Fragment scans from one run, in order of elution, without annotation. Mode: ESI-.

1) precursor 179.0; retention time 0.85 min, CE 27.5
peak_mz 136.0 relInt 39
peak_mz 137.1 relInt 3
peak_mz 143.0 relInt 1
peak_mz 151.1 relInt 2
peak_mz 161.0 relInt 2
peak_mz 178.9 relInt 100

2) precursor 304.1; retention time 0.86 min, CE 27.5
peak_mz 148.9 relInt 5
peak_mz 178.1 relInt 2
peak_mz 180.1 relInt 3
peak_mz 222.1 relInt 6
peak_mz 224.0 relInt 100
peak_mz 225.2 relInt 9
peak_mz 260.0 relInt 3

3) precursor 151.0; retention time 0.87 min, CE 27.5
peak_mz 74.0 relInt 1
peak_mz 108.0 relInt 7
peak_mz 151.0 relInt 100

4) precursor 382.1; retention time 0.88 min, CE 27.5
peak_mz 115.0 relInt 4
peak_mz 134.0 relInt 15
peak_mz 206.0 relInt 100
peak_mz 207.1 relInt 11
peak_mz 232.0 relInt 4
peak_mz 250.0 relInt 32
peak_mz 251.1 relInt 3
peak_mz 266.0 relInt 16
peak_mz 364.0 relInt 5

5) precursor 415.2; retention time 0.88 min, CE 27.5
peak_mz 143.0 relInt 12
peak_mz 160.9 relInt 13
peak_mz 179.0 relInt 62
peak_mz 221.1 relInt 16
peak_mz 235.0 relInt 12
peak_mz 253.1 relInt 21
peak_mz 262.0 relInt 100
peak_mz 263.0 relInt 15
peak_mz 280.9 relInt 4
peak_mz 323.2 relInt 5

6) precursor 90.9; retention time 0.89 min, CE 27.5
peak_mz 58.9 relInt 7
peak_mz 71.0 relInt 9
peak_mz 89.0 relInt 4
peak_mz 91.0 relInt 100

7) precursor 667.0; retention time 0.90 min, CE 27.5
peak_mz 340.9 relInt 60
peak_mz 342.0 relInt 18
peak_mz 383.2 relInt 9
peak_mz 424.8 relInt 14
peak_mz 503.0 relInt 100
peak_mz 504.0 relInt 45
peak_mz 587.0 relInt 10
peak_mz 588.2 relInt 9
peak_mz 605.0 relInt 11
peak_mz 606.1 relInt 10

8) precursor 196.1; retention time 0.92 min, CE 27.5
peak_mz 129.0 relInt 13
peak_mz 134.0 relInt 8
peak_mz 135.0 relInt 34
peak_mz 152.0 relInt 56
peak_mz 153.0 relInt 4
peak_mz 153.9 relInt 4
peak_mz 158.9 relInt 3
peak_mz 177.1 relInt 3
peak_mz 179.0 relInt 100
peak_mz 179.9 relInt 8

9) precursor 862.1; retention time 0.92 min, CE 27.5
peak_mz 323.2 relInt 3
peak_mz 341.0 relInt 13
peak_mz 424.9 relInt 4
peak_mz 503.1 relInt 32
peak_mz 545.3 relInt 9
peak_mz 587.2 relInt 12
peak_mz 604.4 relInt 4
peak_mz 605.0 relInt 15
peak_mz 647.0 relInt 3
peak_mz 665.1 relInt 100

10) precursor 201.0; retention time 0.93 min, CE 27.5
peak_mz 156.1 relInt 100

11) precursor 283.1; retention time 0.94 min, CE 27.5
peak_mz 150.9 relInt 100
peak_mz 152.0 relInt 6

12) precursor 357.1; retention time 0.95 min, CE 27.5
peak_mz 277.1 relInt 28
peak_mz 278.2 relInt 3
peak_mz 285.0 relInt 100
peak_mz 286.1 relInt 6

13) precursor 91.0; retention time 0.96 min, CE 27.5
peak_mz 59.0 relInt 7
peak_mz 70.9 relInt 9
peak_mz 89.0 relInt 6
peak_mz 90.9 relInt 100

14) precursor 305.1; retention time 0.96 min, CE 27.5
peak_mz 110.9 relInt 100

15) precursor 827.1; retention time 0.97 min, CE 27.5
peak_mz 323.1 relInt 74
peak_mz 341.1 relInt 15
peak_mz 502.9 relInt 57
peak_mz 545.2 relInt 28
peak_mz 587.0 relInt 36
peak_mz 604.8 relInt 19
peak_mz 665.0 relInt 100
peak_mz 707.3 relInt 24
peak_mz 749.2 relInt 38
peak_mz 767.1 relInt 18

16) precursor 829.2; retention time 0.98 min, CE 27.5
peak_mz 323.0 relInt 38
peak_mz 340.9 relInt 22
peak_mz 503.0 relInt 51
peak_mz 504.0 relInt 44
peak_mz 587.0 relInt 23
peak_mz 588.1 relInt 23
peak_mz 604.9 relInt 23
peak_mz 606.0 relInt 21
peak_mz 665.0 relInt 96
peak_mz 666.1 relInt 100

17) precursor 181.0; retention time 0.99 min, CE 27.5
peak_mz 122.0 relInt 6
peak_mz 137.1 relInt 6
peak_mz 138.0 relInt 76
peak_mz 139.0 relInt 5
peak_mz 181.0 relInt 100

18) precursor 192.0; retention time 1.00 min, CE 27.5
peak_mz 148.0 relInt 100

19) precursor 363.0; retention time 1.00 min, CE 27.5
peak_mz 181.0 relInt 100

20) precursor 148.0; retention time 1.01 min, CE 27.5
peak_mz 92.1 relInt 1
peak_mz 103.0 relInt 1
peak_mz 104.1 relInt 1
peak_mz 106.1 relInt 1
peak_mz 118.9 relInt 8
peak_mz 120.1 relInt 8
peak_mz 121.0 relInt 1
peak_mz 129.2 relInt 1
peak_mz 130.0 relInt 2
peak_mz 148.0 relInt 100

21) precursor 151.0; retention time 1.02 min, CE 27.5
peak_mz 50.1 relInt 26
peak_mz 100.0 relInt 31
peak_mz 121.0 relInt 1
peak_mz 123.1 relInt 2
peak_mz 136.0 relInt 3
peak_mz 142.6 relInt 2
peak_mz 151.0 relInt 100

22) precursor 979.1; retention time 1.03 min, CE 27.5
peak_mz 587.4 relInt 3
peak_mz 605.3 relInt 2
peak_mz 664.9 relInt 20
peak_mz 666.0 relInt 2
peak_mz 707.2 relInt 9
peak_mz 749.4 relInt 2
peak_mz 766.3 relInt 2
peak_mz 767.2 relInt 5
peak_mz 827.1 relInt 100

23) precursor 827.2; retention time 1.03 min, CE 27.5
peak_mz 341.1 relInt 10
peak_mz 383.2 relInt 6
peak_mz 443.0 relInt 10
peak_mz 485.2 relInt 6
peak_mz 503.2 relInt 52
peak_mz 587.1 relInt 12
peak_mz 665.1 relInt 100
peak_mz 707.3 relInt 12
peak_mz 749.0 relInt 36
peak_mz 767.0 relInt 17

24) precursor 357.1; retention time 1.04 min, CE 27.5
peak_mz 277.1 relInt 100
peak_mz 278.1 relInt 12

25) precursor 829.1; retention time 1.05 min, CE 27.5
peak_mz 323.1 relInt 24
peak_mz 340.9 relInt 9
peak_mz 503.0 relInt 48
peak_mz 504.0 relInt 19
peak_mz 586.9 relInt 17
peak_mz 665.0 relInt 100
peak_mz 666.1 relInt 53
peak_mz 749.1 relInt 16
peak_mz 750.1 relInt 18
peak_mz 767.1 relInt 20

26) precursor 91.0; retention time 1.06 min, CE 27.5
peak_mz 59.0 relInt 6
peak_mz 71.0 relInt 11
peak_mz 88.9 relInt 6
peak_mz 91.0 relInt 100

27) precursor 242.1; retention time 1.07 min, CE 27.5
peak_mz 162.0 relInt 100
peak_mz 163.0 relInt 9

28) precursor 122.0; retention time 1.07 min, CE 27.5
peak_mz 77.9 relInt 9
peak_mz 122.0 relInt 100

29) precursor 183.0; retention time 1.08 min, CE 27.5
peak_mz 164.9 relInt 100

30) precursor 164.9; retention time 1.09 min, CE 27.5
peak_mz 121.1 relInt 4
peak_mz 137.0 relInt 84
peak_mz 138.0 relInt 7
peak_mz 147.0 relInt 2
peak_mz 149.0 relInt 5
peak_mz 165.0 relInt 100

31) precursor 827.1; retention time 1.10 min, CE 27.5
peak_mz 341.0 relInt 22
peak_mz 443.1 relInt 5
peak_mz 503.1 relInt 58
peak_mz 545.3 relInt 14
peak_mz 587.0 relInt 16
peak_mz 605.0 relInt 14
peak_mz 665.1 relInt 100
peak_mz 707.2 relInt 15
peak_mz 749.0 relInt 30
peak_mz 767.0 relInt 23

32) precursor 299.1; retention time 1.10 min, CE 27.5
peak_mz 167.0 relInt 100
peak_mz 168.1 relInt 3
peak_mz 237.1 relInt 2

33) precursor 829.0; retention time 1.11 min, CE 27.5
peak_mz 340.9 relInt 9
peak_mz 443.0 relInt 7
peak_mz 503.0 relInt 45
peak_mz 504.1 relInt 9
peak_mz 587.0 relInt 10
peak_mz 665.1 relInt 100
peak_mz 666.0 relInt 22
peak_mz 707.1 relInt 8
peak_mz 749.1 relInt 22
peak_mz 767.0 relInt 20

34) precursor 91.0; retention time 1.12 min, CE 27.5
peak_mz 58.9 relInt 7
peak_mz 70.9 relInt 8
peak_mz 88.9 relInt 5
peak_mz 91.0 relInt 100

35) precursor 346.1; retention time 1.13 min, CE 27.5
peak_mz 210.9 relInt 100
peak_mz 212.0 relInt 3

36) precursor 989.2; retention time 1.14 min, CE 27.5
peak_mz 323.1 relInt 22
peak_mz 502.9 relInt 12
peak_mz 664.5 relInt 16
peak_mz 665.2 relInt 38
peak_mz 707.3 relInt 13
peak_mz 749.1 relInt 18
peak_mz 767.0 relInt 11
peak_mz 827.1 relInt 100
peak_mz 869.3 relInt 11
peak_mz 911.1 relInt 12

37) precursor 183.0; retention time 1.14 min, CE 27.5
peak_mz 164.9 relInt 100

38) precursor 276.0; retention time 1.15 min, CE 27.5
peak_mz 101.0 relInt 47
peak_mz 114.1 relInt 32
peak_mz 143.0 relInt 4
peak_mz 156.0 relInt 6
peak_mz 161.0 relInt 78
peak_mz 186.0 relInt 100
peak_mz 213.9 relInt 3
peak_mz 216.0 relInt 11
peak_mz 257.0 relInt 3
peak_mz 258.1 relInt 8

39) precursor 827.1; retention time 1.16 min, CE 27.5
peak_mz 383.1 relInt 16
peak_mz 485.2 relInt 63
peak_mz 503.0 relInt 65
peak_mz 545.2 relInt 27
peak_mz 586.9 relInt 32
peak_mz 604.9 relInt 19
peak_mz 665.2 relInt 100
peak_mz 749.0 relInt 99
peak_mz 767.0 relInt 19
peak_mz 809.1 relInt 37

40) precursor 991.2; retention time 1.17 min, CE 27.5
peak_mz 485.2 relInt 50
peak_mz 486.2 relInt 51
peak_mz 606.0 relInt 16
peak_mz 665.0 relInt 31
peak_mz 666.0 relInt 55
peak_mz 750.1 relInt 26
peak_mz 827.2 relInt 40
peak_mz 828.1 relInt 100
peak_mz 912.1 relInt 39
peak_mz 930.0 relInt 16

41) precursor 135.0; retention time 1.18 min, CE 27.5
peak_mz 91.0 relInt 1
peak_mz 92.0 relInt 5
peak_mz 134.9 relInt 100

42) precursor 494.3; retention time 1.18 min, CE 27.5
peak_mz 161.1 relInt 86
peak_mz 221.1 relInt 18
peak_mz 276.1 relInt 25
peak_mz 405.0 relInt 16
peak_mz 434.4 relInt 41
peak_mz 449.3 relInt 39
peak_mz 455.1 relInt 81
peak_mz 464.0 relInt 100
peak_mz 476.0 relInt 18
peak_mz 484.9 relInt 23

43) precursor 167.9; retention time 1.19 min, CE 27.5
peak_mz 123.9 relInt 100
peak_mz 148.0 relInt 73
peak_mz 149.1 relInt 3
peak_mz 168.1 relInt 2

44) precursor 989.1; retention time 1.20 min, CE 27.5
peak_mz 485.1 relInt 53
peak_mz 503.0 relInt 15
peak_mz 605.0 relInt 25
peak_mz 665.0 relInt 97
peak_mz 707.2 relInt 12
peak_mz 749.2 relInt 28
peak_mz 766.9 relInt 11
peak_mz 827.0 relInt 100
peak_mz 911.3 relInt 21
peak_mz 928.9 relInt 12

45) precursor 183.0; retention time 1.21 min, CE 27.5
peak_mz 138.9 relInt 2
peak_mz 165.0 relInt 100

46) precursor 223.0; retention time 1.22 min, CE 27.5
peak_mz 205.1 relInt 33
peak_mz 206.1 relInt 100

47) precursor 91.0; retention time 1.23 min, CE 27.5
peak_mz 58.9 relInt 6
peak_mz 70.9 relInt 9
peak_mz 89.0 relInt 5
peak_mz 91.0 relInt 100

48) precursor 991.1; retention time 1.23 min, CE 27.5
peak_mz 485.1 relInt 32
peak_mz 486.2 relInt 31
peak_mz 606.0 relInt 15
peak_mz 665.1 relInt 57
peak_mz 666.1 relInt 76
peak_mz 750.1 relInt 27
peak_mz 827.3 relInt 38
peak_mz 828.1 relInt 100
peak_mz 912.1 relInt 44
peak_mz 930.2 relInt 21

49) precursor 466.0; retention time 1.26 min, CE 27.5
peak_mz 162.1 relInt 6
peak_mz 188.0 relInt 4
peak_mz 205.0 relInt 5
peak_mz 206.0 relInt 23
peak_mz 223.1 relInt 100

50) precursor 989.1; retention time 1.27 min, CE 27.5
peak_mz 485.2 relInt 45
peak_mz 503.0 relInt 14
peak_mz 545.3 relInt 10
peak_mz 605.1 relInt 32
peak_mz 665.1 relInt 100
peak_mz 749.1 relInt 21
peak_mz 767.0 relInt 8
peak_mz 827.1 relInt 97
peak_mz 911.3 relInt 24
peak_mz 929.1 relInt 13

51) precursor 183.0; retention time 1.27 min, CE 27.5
peak_mz 139.1 relInt 3
peak_mz 164.9 relInt 100

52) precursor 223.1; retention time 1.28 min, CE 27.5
peak_mz 205.1 relInt 38
peak_mz 206.1 relInt 100

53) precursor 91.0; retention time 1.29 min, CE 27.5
peak_mz 58.9 relInt 8
peak_mz 70.9 relInt 12
peak_mz 89.0 relInt 4
peak_mz 90.9 relInt 100

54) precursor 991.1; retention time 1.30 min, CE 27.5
peak_mz 503.0 relInt 17
peak_mz 503.9 relInt 14
peak_mz 605.0 relInt 22
peak_mz 606.0 relInt 22
peak_mz 665.1 relInt 47
peak_mz 666.1 relInt 80
peak_mz 750.0 relInt 31
peak_mz 827.2 relInt 37
peak_mz 828.1 relInt 100
peak_mz 912.0 relInt 49

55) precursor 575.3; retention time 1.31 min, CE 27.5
peak_mz 221.0 relInt 14
peak_mz 258.0 relInt 8
peak_mz 353.5 relInt 16
peak_mz 487.4 relInt 7
peak_mz 494.0 relInt 41
peak_mz 515.3 relInt 32
peak_mz 531.1 relInt 10
peak_mz 536.3 relInt 100
peak_mz 545.0 relInt 73
peak_mz 558.0 relInt 10

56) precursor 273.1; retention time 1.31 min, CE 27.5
peak_mz 201.0 relInt 100

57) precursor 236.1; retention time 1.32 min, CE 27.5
peak_mz 191.9 relInt 100

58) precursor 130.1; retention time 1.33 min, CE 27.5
peak_mz 130.1 relInt 100

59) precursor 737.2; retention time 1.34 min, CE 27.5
peak_mz 575.2 relInt 19
peak_mz 596.4 relInt 22
peak_mz 617.3 relInt 11
peak_mz 626.2 relInt 13
peak_mz 656.1 relInt 88
peak_mz 665.0 relInt 5
peak_mz 677.3 relInt 75
peak_mz 691.5 relInt 4
peak_mz 698.2 relInt 100
peak_mz 707.3 relInt 65

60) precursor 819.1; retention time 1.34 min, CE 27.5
peak_mz 656.3 relInt 32
peak_mz 677.4 relInt 24
peak_mz 678.0 relInt 9
peak_mz 698.2 relInt 23
peak_mz 707.3 relInt 17
peak_mz 737.3 relInt 96
peak_mz 758.5 relInt 54
peak_mz 779.4 relInt 100
peak_mz 788.2 relInt 49
peak_mz 788.9 relInt 10

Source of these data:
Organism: Rattus norvegicus
Instrument: Thermo Q Exactive Orbitrap
Preparation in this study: Brain hemisphere flash frozen in liquid nitrogen; reversed phase ACE Excel 2 C18-PFP column (100 x 2.1 mm, 2 um); Thermo Q Exactive Orbitrap, positive and negative modes.
Material: brain tissue
Method: negative mode, reversed phase C18-PFP
Run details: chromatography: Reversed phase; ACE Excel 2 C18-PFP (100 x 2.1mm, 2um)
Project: Cocaine administration and withdrawal
